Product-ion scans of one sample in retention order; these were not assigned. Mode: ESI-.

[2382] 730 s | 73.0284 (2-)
Product m/z  INTENSITY
51.477  1
55.018  7
58.936  2
73.028  100
76.630  2
76.671  1
77.944  2
83.643  2
83.725  2
83.758  1
83.779  2
83.785  1
87.583  1
87.730  2

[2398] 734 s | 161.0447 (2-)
Product m/z  INTENSITY
57.033  5
59.013  24
71.013  21
73.028  34
83.012  4
84.446  4
85.028  5
97.028  5
99.044  70
101.023  100
107.884  4
133.434  4
143.034  31
161.045  50

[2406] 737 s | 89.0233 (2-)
Product m/z  INTENSITY
59.013  1
62.401  1
67.827  1
70.388  1
71.013  1
76.691  1
77.949  1
80.056  1
86.370  1
87.007  1
89.023  100
96.234  1
96.442  1
96.467  1

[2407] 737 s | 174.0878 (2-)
Product m/z  INTENSITY
88.039  4
112.039  1
128.035  5
130.050  4
131.082  100
156.029  2
174.087  2

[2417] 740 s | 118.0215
Product m/z  INTENSITY
73.028  36
74.032  100
100.011  14
118.022  42

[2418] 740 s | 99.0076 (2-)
Product m/z  INTENSITY
52.635  4
55.018  22
58.940  4
64.422  4
71.013  6
76.487  4
80.011  3
83.662  4
86.372  6
87.636  4
91.518  4
91.751  4
99.008  100
107.889  4

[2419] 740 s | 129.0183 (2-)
Product m/z  INTENSITY
64.424  2
76.414  2
79.844  2
79.849  2
79.956  13
83.548  2
85.028  100
91.570  3
100.964  2
101.023  38
119.049  12
121.801  2
129.018  57
133.388  4

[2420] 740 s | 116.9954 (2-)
Product m/z  INTENSITY
73.028  100
99.008  10

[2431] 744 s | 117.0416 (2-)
Product m/z  INTENSITY
73.028  100
99.008  11

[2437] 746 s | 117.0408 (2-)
Product m/z  INTENSITY
73.028  100
99.008  9

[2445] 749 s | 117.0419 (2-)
Product m/z  INTENSITY
73.028  100
99.008  9

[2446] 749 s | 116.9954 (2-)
Product m/z  INTENSITY
73.028  100
99.008  10

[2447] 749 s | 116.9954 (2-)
Product m/z  INTENSITY
73.028  100
99.008  10

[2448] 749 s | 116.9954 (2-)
Product m/z  INTENSITY
73.028  100
99.008  10

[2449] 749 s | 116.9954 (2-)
Product m/z  INTENSITY
73.028  100
99.008  10

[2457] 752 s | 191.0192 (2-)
Product m/z  INTENSITY
57.033  14
59.013  19
71.013  11
83.012  4
85.028  5
87.008  100
89.023  4
99.008  6
101.023  10
103.003  4
111.007  5
129.018  13
147.029  5
191.019  4

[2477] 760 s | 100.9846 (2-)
Product m/z  INTENSITY
54.110  6
56.995  100
58.941  5
60.992  62
70.881  5
73.894  6
77.142  5
77.196  6
77.818  6
84.312  8
84.390  5
88.293  5
96.231  5
107.885  6

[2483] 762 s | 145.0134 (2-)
Product m/z  INTENSITY
65.299  10
77.065  12
77.093  12
77.161  12
77.774  11
77.945  12
80.613  11
84.262  12
86.365  11
96.226  11
101.023  100
101.059  10
133.228  14
155.391  15

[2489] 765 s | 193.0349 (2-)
Product m/z  INTENSITY
59.013  71
71.013  44
72.992  76
73.029  22
85.029  36
89.023  21
95.012  11
101.024  27
103.003  25
113.024  100
131.034  17
133.013  9
175.024  8
193.035  37

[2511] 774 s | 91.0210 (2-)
Product m/z  INTENSITY
59.013  3
59.966  10
74.990  100
75.961  5
91.021  16
93.000  68

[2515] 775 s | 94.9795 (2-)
Product m/z  INTENSITY
76.969  100
94.980  45

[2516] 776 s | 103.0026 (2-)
Product m/z  INTENSITY
59.013  100
103.003  10

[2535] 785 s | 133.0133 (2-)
Product m/z  INTENSITY
58.940  2
71.013  49
72.992  12
77.019  1
80.478  1
84.085  1
84.372  2
88.217  2
89.023  6
106.859  1
107.889  2
115.003  100
124.072  1
133.014  48

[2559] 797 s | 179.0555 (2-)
Product m/z  INTENSITY
59.013  6
71.013  10
73.028  3
85.029  8
87.008  39
99.008  10
101.023  4
117.018  9
125.024  6
141.019  6
159.028  4
161.045  45
177.039  3
179.056  100

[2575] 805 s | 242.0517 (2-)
Product m/z  INTENSITY
61.987  100

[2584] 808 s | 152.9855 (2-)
Product m/z  INTENSITY
71.013  10
79.956  2
80.964  100
134.975  3
152.986  82

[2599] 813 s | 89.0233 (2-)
Product m/z  INTENSITY
54.127  1
55.679  1
58.935  1
59.013  1
70.649  1
70.695  1
71.012  3
73.651  1
73.753  1
76.878  1
87.008  2
89.023  100
106.912  1
107.877  1

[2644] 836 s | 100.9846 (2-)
Product m/z  INTENSITY
56.947  4
56.995  100
60.992  46
64.419  5
67.617  4
70.547  4
73.579  5
80.221  5
83.847  5
87.941  4
89.115  4

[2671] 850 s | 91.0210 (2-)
Product m/z  INTENSITY
59.013  1
59.966  11
70.699  1
74.990  100
75.961  4
91.021  17
93.000  68

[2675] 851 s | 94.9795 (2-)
Product m/z  INTENSITY
76.969  100
94.980  38

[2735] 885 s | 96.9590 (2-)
Product m/z  INTENSITY
76.969  1
78.958  12
78.966  4
79.956  8
96.959  100

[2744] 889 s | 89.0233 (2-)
Product m/z  INTENSITY
58.937  1
59.013  1
59.877  1
60.992  11
70.699  1
71.013  2
72.985  1
76.416  1
77.946  1
79.906  1
87.008  2
89.023  100
95.500  1
107.878  1

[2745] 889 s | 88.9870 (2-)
Product m/z  INTENSITY
60.992  100
65.191  11
67.911  10
70.629  11
71.012  51
71.543  9
73.652  11
76.902  10
80.341  10
80.356  10
86.368  13
87.007  14
88.987  63
107.885  13

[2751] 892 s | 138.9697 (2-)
Product m/z  INTENSITY
74.007  1
79.956  73
94.980  100
107.889  1
133.448  1
138.970  44
155.658  2

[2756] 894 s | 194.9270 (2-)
Product m/z  INTENSITY
79.956  2
96.959  100
194.927  3

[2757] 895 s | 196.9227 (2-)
Product m/z  INTENSITY
79.956  1
81.952  2
96.959  100
98.954  86
98.963  18
196.922  4

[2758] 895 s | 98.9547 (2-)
Product m/z  INTENSITY
80.491  1
81.952  9
98.954  100

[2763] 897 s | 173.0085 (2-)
Product m/z  INTENSITY
85.028  100
111.008  12
129.019  37
173.009  6

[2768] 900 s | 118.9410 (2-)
Product m/z  INTENSITY
58.939  1
62.110  1
70.700  1
71.089  1
74.166  1
77.085  1
77.398  1
86.365  1
92.475  1
95.951  50
107.886  1
118.941  100
122.248  1
136.951  3

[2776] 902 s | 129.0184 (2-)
Product m/z  INTENSITY
58.939  5
71.071  5
77.301  4
77.385  5
77.442  4
77.947  4
84.583  5
85.029  100
92.829  5
96.231  5
107.641  4
107.887  6
129.018  13
133.325  6

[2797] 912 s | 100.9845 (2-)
Product m/z  INTENSITY
56.995  100
60.992  60
70.793  5
70.936  5
73.893  6
73.990  5
77.090  5
77.099  7
77.104  6
77.797  5
80.564  7
86.365  5
107.881  5
112.991  4

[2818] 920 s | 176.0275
Product m/z  INTENSITY
69.033  6
70.037  9
87.044  6
88.048  9
113.022  1
114.026  6
132.037  6
158.017  100
176.028  23

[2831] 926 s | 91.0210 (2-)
Product m/z  INTENSITY
59.013  3
59.966  11
74.990  100
75.961  5
91.021  17
93.000  68

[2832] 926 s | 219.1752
Product m/z  INTENSITY
83.913  1
87.981  1
107.864  1
133.064  1
133.075  1
155.205  1
219.176  100

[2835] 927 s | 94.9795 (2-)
Product m/z  INTENSITY
76.969  100
94.980  38

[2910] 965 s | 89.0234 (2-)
Product m/z  INTENSITY
65.248  1
67.792  1
67.980  1
70.667  1
70.803  1
70.826  1
71.013  2
73.721  1
77.139  1
84.262  1
87.008  2
89.023  100
107.287  1
107.879  1

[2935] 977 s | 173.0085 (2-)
Product m/z  INTENSITY
70.704  1
71.000  1
77.205  1
77.365  1
77.384  1
85.028  100
97.395  1
129.019  25
133.386  1
133.396  1
154.947  38
155.582  2
155.598  1

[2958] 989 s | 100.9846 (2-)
Product m/z  INTENSITY
56.995  100
60.992  47
64.415  4
65.272  3
70.770  4
70.788  4
73.771  5
73.832  5
77.062  6
77.092  4
77.105  4
86.361  4
88.281  3
107.220  4

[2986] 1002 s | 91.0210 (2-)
Product m/z  INTENSITY
59.013  3
59.966  12
74.990  100
75.961  4
91.021  17
93.000  68

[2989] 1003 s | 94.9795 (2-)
Product m/z  INTENSITY
76.969  100
94.980  39

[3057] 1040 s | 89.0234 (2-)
Product m/z  INTENSITY
58.937  1
61.977  1
63.641  1
64.415  1
71.013  1
76.919  1
77.136  1
77.161  1
77.941  1
84.158  1
86.363  1
87.008  2
89.023  100
107.878  1

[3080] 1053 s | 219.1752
Product m/z  INTENSITY
52.041  1
58.937  1
73.891  1
74.042  1
77.105  1
77.944  1
102.072  1
159.072  1
219.176  100

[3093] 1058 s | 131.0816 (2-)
Product m/z  INTENSITY
70.850  3
70.958  3
74.035  3
77.154  3
77.208  4
77.289  4
77.943  3
80.737  3
84.387  3
86.363  3
107.881  3
121.785  3
131.082  100
133.298  3

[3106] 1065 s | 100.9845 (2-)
Product m/z  INTENSITY
56.995  100
58.940  4
60.992  60
70.702  5
70.725  4
70.822  4
73.761  4
76.518  3
77.002  4
77.167  4
81.080  4
88.152  4
92.457  4
107.887  4

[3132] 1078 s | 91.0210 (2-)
Product m/z  INTENSITY
59.012  2
59.966  12
74.990  100
75.961  5
91.021  16
93.000  67

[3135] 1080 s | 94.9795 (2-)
Product m/z  INTENSITY
76.969  100
94.980  40

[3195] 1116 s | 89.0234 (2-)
Product m/z  INTENSITY
67.736  1
70.547  1
70.625  1
70.676  1
70.698  1
71.013  3
73.601  1
73.623  1
76.761  1
76.813  1
77.945  1
80.231  1
87.007  1
89.023  100

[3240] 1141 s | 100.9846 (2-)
Product m/z  INTENSITY
56.995  100
58.935  4
60.090  3
60.992  48
70.560  4
70.601  3
70.648  4
70.652  4
70.731  3
76.929  5
77.943  5
84.055  5
86.361  5
88.035  4

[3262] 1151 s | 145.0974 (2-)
Product m/z  INTENSITY
58.935  1
70.874  1
77.171  2
77.195  1
77.221  1
77.366  1
77.943  2
80.639  1
92.579  1
107.069  1
107.880  1
133.407  1
145.098  100
155.612  2

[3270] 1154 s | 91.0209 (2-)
Product m/z  INTENSITY
59.012  2
59.966  12
74.990  100
75.961  3
91.021  18
93.000  70

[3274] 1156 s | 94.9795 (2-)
Product m/z  INTENSITY
76.969  100
94.980  38

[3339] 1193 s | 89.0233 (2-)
Product m/z  INTENSITY
62.704  1
70.866  1
71.013  3
73.704  1
73.915  1
77.139  1
77.195  1
77.945  1
87.008  1
89.023  100
107.078  1
107.882  1

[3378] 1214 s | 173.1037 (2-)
Product m/z  INTENSITY
80.865  1
96.226  1
131.082  100
133.414  1
154.947  2
155.613  1
156.078  6
173.104  19
183.863  1

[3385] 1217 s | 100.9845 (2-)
Product m/z  INTENSITY
54.125  4
56.995  100
60.992  51
70.874  3
73.885  4
73.934  3
74.019  3
74.024  3
77.219  3
77.278  4
77.939  4
92.738  3
96.221  4
107.876  3

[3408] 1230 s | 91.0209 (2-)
Product m/z  INTENSITY
59.012  2
59.966  11
74.990  100
75.961  5
91.021  16
93.000  65

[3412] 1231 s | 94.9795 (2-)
Product m/z  INTENSITY
76.969  100
94.980  42

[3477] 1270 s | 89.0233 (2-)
Product m/z  INTENSITY
58.937  1
64.415  1
70.886  1
71.013  3
73.864  1
77.014  1
77.162  1
77.167  1
77.213  1
85.793  1
87.008  1
89.023  100
97.172  1
107.880  1

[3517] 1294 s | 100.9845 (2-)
Product m/z  INTENSITY
56.995  100
58.939  4
60.992  46
70.867  5
70.892  4
70.923  4
73.940  4
73.981  3
77.232  5
77.948  4
80.706  4
84.356  4
107.887  4
117.032  3

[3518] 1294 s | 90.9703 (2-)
Product m/z  INTENSITY
59.012  2
59.966  10
74.990  100
75.961  4
90.970  10
93.000  71

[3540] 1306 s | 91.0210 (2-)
Product m/z  INTENSITY
59.013  1
59.966  12
74.990  100
75.961  5
91.021  15
93.000  65

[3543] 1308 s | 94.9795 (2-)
Product m/z  INTENSITY
76.969  100
94.980  43

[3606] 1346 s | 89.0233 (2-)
Product m/z  INTENSITY
62.768  1
70.857  1
70.920  1
70.947  1
71.012  3
73.927  1
73.932  1
77.074  1
77.817  1
77.947  1
84.408  1
87.007  1
89.023  100
107.883  1

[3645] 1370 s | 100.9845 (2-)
Product m/z  INTENSITY
56.995  100
60.992  64
70.692  4
76.448  5
76.601  5
77.937  4
79.855  5
80.015  4
83.610  4
83.624  5
87.515  5
87.694  4
96.257  4
107.873  5

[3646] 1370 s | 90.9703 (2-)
Product m/z  INTENSITY
59.013  2
59.966  10
74.990  100
75.961  5
90.970  8
93.000  68

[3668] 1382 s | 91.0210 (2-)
Product m/z  INTENSITY
59.013  2
59.966  12
74.990  100
75.961  4
91.021  16
93.000  68

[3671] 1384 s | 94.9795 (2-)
Product m/z  INTENSITY
76.969  100
94.980  40

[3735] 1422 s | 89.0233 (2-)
Product m/z  INTENSITY
59.013  1
70.649  1
70.673  1
70.700  1
71.013  3
73.700  1
76.938  1
76.954  1
77.757  1
80.393  1
80.398  1
87.008  3
89.023  100
107.887  1

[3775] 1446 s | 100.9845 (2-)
Product m/z  INTENSITY
55.252  4
56.995  100
57.906  3
60.992  53
67.111  3
70.246  3
73.263  3
73.284  4
73.348  4
76.631  4
77.944  4
83.653  3
86.363  4
117.495  4

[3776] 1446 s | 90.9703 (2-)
Product m/z  INTENSITY
59.013  2
59.966  12
74.990  100
75.961  6
90.970  11
93.000  73

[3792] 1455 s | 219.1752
Product m/z  INTENSITY
58.939  1
107.884  1
133.064  1
159.079  1
183.849  1
219.176  100

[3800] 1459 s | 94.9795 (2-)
Product m/z  INTENSITY
58.971  2
76.969  100
94.980  40

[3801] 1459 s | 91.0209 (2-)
Product m/z  INTENSITY
59.012  3
59.966  12
74.990  100
75.961  5
91.021  16
93.000  67

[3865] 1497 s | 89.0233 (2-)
Product m/z  INTENSITY
64.418  1
64.422  1
68.085  1
70.918  1
70.982  1
70.997  1
71.013  3
74.001  1
74.006  1
77.258  1
77.275  1
84.479  1
87.008  1
89.023  100

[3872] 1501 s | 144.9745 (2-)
Product m/z  INTENSITY
56.995  100
70.724  30
70.771  27
76.962  27
77.006  28
77.063  33
77.068  31
77.949  31
80.465  29
84.176  29
84.229  29
86.369  28
133.374  35
155.558  36

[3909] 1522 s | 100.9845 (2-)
Product m/z  INTENSITY
53.039  1
53.112  1
55.302  1
56.995  100
60.992  55
64.416  2
69.727  1
70.331  2
70.697  2
73.575  1
87.662  2
87.667  2
91.729  2
107.882  2

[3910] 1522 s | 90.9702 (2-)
Product m/z  INTENSITY
59.012  2
59.966  10
74.990  100
75.961  4
90.970  8
93.000  67

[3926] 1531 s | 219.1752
Product m/z  INTENSITY
58.941  1
74.099  1
107.885  1
155.861  1
176.035  1
184.148  1
203.143  1
219.175  100

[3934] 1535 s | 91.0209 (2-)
Product m/z  INTENSITY
59.013  2
59.966  12
74.990  100
75.961  4
91.021  16
93.000  64

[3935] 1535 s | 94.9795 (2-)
Product m/z  INTENSITY
58.971  2
76.969  100
94.980  40

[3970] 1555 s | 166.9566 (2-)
Product m/z  INTENSITY
56.995  13
59.984  11
60.992  28
74.120  3
77.384  3
77.944  3
88.439  2
97.406  2
122.967  100
133.590  3
140.977  22
155.818  3
166.957  37
184.967  11

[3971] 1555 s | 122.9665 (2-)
Product m/z  INTENSITY
56.994  100
58.936  22
59.984  69
68.215  19
71.089  30
71.117  21
74.135  24
74.173  18
80.821  19
80.925  21
84.606  21
107.877  20
109.567  20
133.497  30

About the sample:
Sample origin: Homo sapiens
Instrument: Thermo Q Exactive HF hybrid Orbitrap
Preparation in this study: Stool polar metabolite extraction at 10 mg/mL; HILIC (SeQuant ZIC-pHILIC) LC-MS/MS on Thermo Q Exactive HF with data-dependent acquisition.
Study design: Global polar stool metabolomics in children at high risk of peanut allergy, comparing those who developed peanut allergy with those who stayed tolerant. Stool was sampled in infancy and again in mid-childhood from the same children.
Clinical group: not peanut allergic (tolerant)
Material: feces
Time: infancy
Run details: chromatography: HILIC; SeQuant ZIC-pHILIC (150 x 2.1 mm,5um)
Study: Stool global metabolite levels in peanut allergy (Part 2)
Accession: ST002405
